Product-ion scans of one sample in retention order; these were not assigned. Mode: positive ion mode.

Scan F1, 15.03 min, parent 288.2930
70.0681 64
85.1061 6
88.0778 100
100.0788 6
102.0915 16
106.0888 61
107.0886 6
196.9773 7
222.9431 9
244.2710 7
249.0547 8
250.9726 21
270.2869 17
288.2957 60

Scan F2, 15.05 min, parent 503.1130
73.0526 21
147.0682 100
149.0468 29
221.0893 26
248.9961 14
249.9942 16
250.9900 14
265.0208 52
266.9648 12
281.0549 86
326.9732 16
327.9697 12
328.9723 13
341.0229 12

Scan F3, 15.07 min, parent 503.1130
73.0519 8
147.0664 68
149.0507 20
210.9928 9
221.0857 11
248.9985 20
265.0251 24
266.0216 10
281.0541 100
282.0521 10
283.0518 18
326.9753 24
327.9749 14
469.2718 8

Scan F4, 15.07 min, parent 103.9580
65.0427 73
77.0400 66
80.0554 22
91.0420 27
92.0518 100
92.0595 18
93.0603 59

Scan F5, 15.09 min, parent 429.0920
73.0475 30
83.0541 7
98.1001 9
131.0773 7
147.0670 100
165.0959 7
195.1384 9
207.0328 16
324.9899 21
325.9967 10
326.9607 9
327.9977 24
341.0241 21
342.0269 7

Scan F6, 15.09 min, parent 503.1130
147.0679 100
148.0704 31
149.0461 27
149.0593 16
247.1723 13
248.9924 91
265.0214 80
266.0279 14
281.0534 91
282.0522 42
324.9901 14
326.9691 44
328.9692 15
330.2061 18

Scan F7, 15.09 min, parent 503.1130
73.0479 18
147.0685 65
149.0508 40
190.9958 9
207.0313 8
221.1092 10
248.9923 12
265.0220 52
267.0146 9
281.0579 100
282.0578 20
326.9697 64
458.2964 12
461.9576 9

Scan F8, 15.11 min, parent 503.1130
73.0484 12
147.0680 64
149.0421 10
248.9982 29
259.9057 10
265.0273 36
266.0274 10
281.0537 100
282.0403 19
282.0584 39
283.0457 25
283.0741 10
326.9698 65
327.9633 11

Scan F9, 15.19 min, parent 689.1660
343.0239 1
689.1649 100

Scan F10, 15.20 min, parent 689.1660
689.1655 100

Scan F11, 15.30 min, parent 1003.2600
1002.2702 15
1002.7301 1
1003.2555 100

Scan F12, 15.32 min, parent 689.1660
343.0278 1
689.1641 100

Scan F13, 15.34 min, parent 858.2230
856.2096 5
858.2108 100

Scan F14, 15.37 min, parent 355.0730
73.0479 43
88.0254 17
178.9715 11
202.1609 12
222.9347 10
232.9498 12
250.9707 100
251.9657 9
251.9826 19
252.9504 11
252.9718 26
267.0037 81
268.0067 16
269.0095 9

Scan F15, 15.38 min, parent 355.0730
73.0487 62
88.0260 18
116.0609 9
134.9964 19
151.8652 10
250.9733 100
251.9697 19
252.8091 30
252.9506 36
252.9706 24
253.9750 7
267.0047 80
268.0044 21
268.9888 28

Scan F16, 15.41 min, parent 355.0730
73.0488 100
74.9863 9
86.1017 9
98.1074 10
116.0554 26
117.0651 9
250.9723 90
251.9755 27
252.9460 13
254.9368 17
267.0002 37
267.0149 11
268.9810 10
268.9985 16

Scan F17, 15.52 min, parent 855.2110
357.0773 1
655.1301 1
855.2121 100

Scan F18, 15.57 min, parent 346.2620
109.0130 4
117.0607 1
124.0251 1
136.0245 2
148.0234 3
149.0319 45
150.0378 11
151.0271 1
151.0477 1
162.0407 25
163.0463 3
176.0558 1
204.0886 1
346.2598 100

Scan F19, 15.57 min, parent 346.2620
108.0061 1
109.0129 4
117.0611 1
136.0243 3
148.0256 2
149.0322 42
150.0387 8
151.0295 1
162.0405 24
163.0453 3
164.0351 1
176.0566 1
246.1340 1
346.2602 100

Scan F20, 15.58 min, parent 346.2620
109.0135 4
110.0173 1
117.0586 2
136.0230 3
148.0256 3
149.0324 44
150.0379 9
151.0275 2
162.0397 23
163.0440 2
164.0400 1
176.0579 2
204.0883 1
346.2598 100

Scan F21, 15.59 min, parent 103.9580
77.0352 42
79.0561 34
92.0534 100
93.0536 15
93.0619 20

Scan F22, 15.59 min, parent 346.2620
109.0136 3
117.0610 1
136.0228 3
148.0252 2
149.0319 45
150.0394 9
151.0294 2
162.0399 23
163.0438 2
176.0578 1
211.0122 1
218.1042 1
246.1367 1
346.2608 100

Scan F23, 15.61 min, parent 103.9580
77.0437 27
80.0509 24
80.0579 22
92.0515 64
93.0584 100

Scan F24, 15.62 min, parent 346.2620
108.0069 1
109.0138 3
117.0577 1
136.0227 2
148.0251 2
149.0320 41
150.0373 7
151.0306 1
162.0393 23
163.0472 2
176.0597 1
210.0074 1
288.1755 1
346.2605 100

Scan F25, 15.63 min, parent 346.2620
109.0135 3
117.0597 3
124.0223 2
136.0221 2
148.0239 6
149.0322 49
150.0362 9
151.0412 4
162.0406 26
163.0443 3
176.0591 3
210.0123 2
268.0678 4
346.2609 100

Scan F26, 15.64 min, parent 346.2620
109.0108 2
117.0598 3
122.0167 2
148.0235 3
149.0325 47
150.0397 5
151.0247 2
162.0412 18
163.0420 6
176.0564 2
210.0161 4
211.0049 2
302.1872 3
346.2603 100

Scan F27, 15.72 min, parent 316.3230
58.0696 13
70.0649 25
85.1084 11
88.0788 100
102.0957 12
106.0902 43
107.0883 11
132.0800 7
171.1592 9
203.1898 14
213.1113 18
230.2392 8
272.2980 10
298.3142 25

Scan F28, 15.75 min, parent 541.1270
347.8946 1
541.1249 100

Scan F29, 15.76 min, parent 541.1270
541.1260 100
541.1924 1

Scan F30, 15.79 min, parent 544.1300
543.1244 100
544.1251 53

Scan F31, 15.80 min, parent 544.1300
543.1238 100
543.1880 1
544.1251 58

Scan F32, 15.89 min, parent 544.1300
543.1241 100
543.1910 1
544.1246 53

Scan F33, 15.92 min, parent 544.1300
543.1244 100
544.1250 57

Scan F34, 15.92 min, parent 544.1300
543.1245 100
544.1254 57
544.2098 1

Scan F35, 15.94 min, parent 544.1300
543.1260 100
544.0397 1
544.1248 59

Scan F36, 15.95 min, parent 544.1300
534.9642 1
544.1257 100

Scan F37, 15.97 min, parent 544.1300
543.1248 100
543.7915 1
544.1245 47

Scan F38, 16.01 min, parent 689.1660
689.1648 100
689.2384 1
689.5097 1

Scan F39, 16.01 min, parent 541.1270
541.1263 100

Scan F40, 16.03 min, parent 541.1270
283.0435 1
541.1265 100

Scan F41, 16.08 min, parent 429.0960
73.0494 48
74.0445 11
131.0379 9
147.0688 100
148.0703 14
149.0482 42
191.0031 7
207.0365 20
267.0143 5
324.9866 39
325.9910 12
326.9792 9
341.0305 19
342.0267 8

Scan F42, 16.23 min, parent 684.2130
73.0492 14
147.0680 32
149.0476 11
207.0360 33
221.0878 33
267.0030 31
268.9867 5
281.0544 24
324.9907 15
341.0222 100
342.0218 25
343.0209 11
355.0737 12
400.9897 11

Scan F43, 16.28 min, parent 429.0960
73.0391 11
73.0502 22
147.0674 100
148.0692 22
149.0468 49
149.0714 13
207.0331 14
324.9842 8
324.9983 16
325.9779 11
325.9932 10
326.9818 14
341.0233 14
363.1852 10

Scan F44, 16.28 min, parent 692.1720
690.1624 3
692.1625 100

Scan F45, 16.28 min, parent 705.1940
705.1949 100
705.2700 1

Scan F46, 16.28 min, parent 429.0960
73.0503 52
91.0571 9
95.0860 9
147.0668 100
148.0717 12
149.0464 56
149.0632 15
150.0609 21
207.0385 27
293.0802 10
324.9882 29
325.9928 25
341.0228 29
342.0230 17

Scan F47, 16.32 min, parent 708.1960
362.1906 1
363.1983 1
418.2540 4
419.2574 1
474.3142 10
475.3186 3
706.1928 2
708.1933 100

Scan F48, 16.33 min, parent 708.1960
124.0913 1
362.1884 3
418.2538 5
474.3123 6
475.3160 1
530.3812 1
706.1957 3
708.1945 100

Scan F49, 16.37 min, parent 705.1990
514.3420 1
705.1957 100

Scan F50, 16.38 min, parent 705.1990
704.5163 1
705.1957 100

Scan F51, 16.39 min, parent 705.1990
644.4976 1
701.6285 1
705.1956 100

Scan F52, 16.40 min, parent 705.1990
95.0835 1
283.0703 1
692.5162 1
705.1954 100

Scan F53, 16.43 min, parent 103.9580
65.0386 58
67.0573 42
77.0409 64
80.0536 41
89.0363 14
92.0534 100
93.0579 53

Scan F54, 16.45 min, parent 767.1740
765.1756 7
767.1718 100

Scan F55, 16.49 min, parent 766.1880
764.1871 4
766.1802 100

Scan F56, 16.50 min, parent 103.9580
65.0415 26
67.0570 12
77.0412 15
78.0428 12
79.0580 43
82.0671 15
87.0159 18
92.0518 100
93.0598 68

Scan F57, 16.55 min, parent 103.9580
65.0414 100
67.0449 19
67.0555 22
67.0885 12
77.0424 22
78.0389 10
79.0569 10
80.0483 34
90.0382 14
92.0512 91
93.0601 85

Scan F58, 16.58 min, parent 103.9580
65.0427 47
67.0409 5
67.0463 6
67.0582 5
76.0379 6
78.0366 6
79.0580 13
92.0513 100
93.0582 36

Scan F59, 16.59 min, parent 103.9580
65.0420 65
67.0560 17
77.0424 14
78.0311 18
80.0551 26
87.0215 8
89.0386 10
90.0510 19
91.0493 6
92.0525 100
93.0607 77

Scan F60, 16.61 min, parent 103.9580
65.0418 42
67.0561 10
77.0410 14
80.0486 6
81.0690 11
91.0419 10
92.0519 100
93.0590 53

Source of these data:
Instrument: Xevo G2 Q-Tof
Study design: Bacillus velezensis was grown alone and in co-culture with the pathogens Burkholderia glumae, Gaeumannomyces graminis and Rhizoctonia solani on LB or PDA. Extracts from monocultures, co-culture zones and interaction zones were compared with medium blanks to study metabolites produced during antagonism.
Preparation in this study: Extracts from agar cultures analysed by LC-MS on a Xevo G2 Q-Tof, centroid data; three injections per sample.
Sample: medium: LB; run type: medium control
Title: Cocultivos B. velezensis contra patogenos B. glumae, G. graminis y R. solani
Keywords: coculture
